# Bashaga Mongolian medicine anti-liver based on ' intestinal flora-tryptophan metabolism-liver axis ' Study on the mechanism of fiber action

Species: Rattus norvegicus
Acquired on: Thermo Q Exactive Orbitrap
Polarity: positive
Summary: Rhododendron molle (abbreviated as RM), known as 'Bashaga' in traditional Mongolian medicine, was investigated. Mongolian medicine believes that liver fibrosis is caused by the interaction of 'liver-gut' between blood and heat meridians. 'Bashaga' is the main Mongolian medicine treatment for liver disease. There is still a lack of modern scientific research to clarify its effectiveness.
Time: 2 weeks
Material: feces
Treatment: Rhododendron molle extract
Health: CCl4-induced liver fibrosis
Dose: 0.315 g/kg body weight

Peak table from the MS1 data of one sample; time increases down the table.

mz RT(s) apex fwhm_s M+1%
200.230 305 2.5e5 26 -
293.186 307 7.4e5 11 -
422.243 307 6.3e5 9 -
339.232 307 6.2e5 9 -
444.226 307 5.1e5 9 -
235.133 307 2.6e5 20 -
439.254 307 2.6e5 9 -
251.164 307 2.2e5 24 -
316.285 309 1.1e6 11 -
480.353 309 6.8e5 13 -
165.091 309 5.3e5 11 -
130.065 309 5.1e5 9 -
256.263 309 4.7e5 9 -
359.258 309 4.1e5 9 -
354.191 309 3.6e5 11 -
323.258 309 2.7e5 39 -
370.246 309 2.4e5 9 -
477.358 309 2.4e5 20 -
383.258 309 2.3e5 37 -
614.374 309 2.1e5 15 -
514.353 309 1.8e5 13 -
482.330 312 2.3e6 9 30
487.342 312 2.2e6 13 33
382.332 312 6.5e5 6 -
457.366 312 6.1e5 13 -
445.256 312 5.5e5 11 -
464.320 312 4.6e5 20 -
261.221 312 4.0e5 17 -
261.149 312 3.5e5 11 -
200.228 312 3.2e5 50 -
351.199 312 2.5e5 9 -
319.190 312 2.4e5 17 -
500.322 312 2.4e5 17 -
383.294 312 1.9e5 17 -
413.374 314 2.5e6 9 29
480.315 314 1.5e6 11 34
405.311 314 1.3e6 13 -
416.352 314 6.5e5 9 -
286.274 314 5.3e5 20 -
382.222 314 5.2e5 13 -
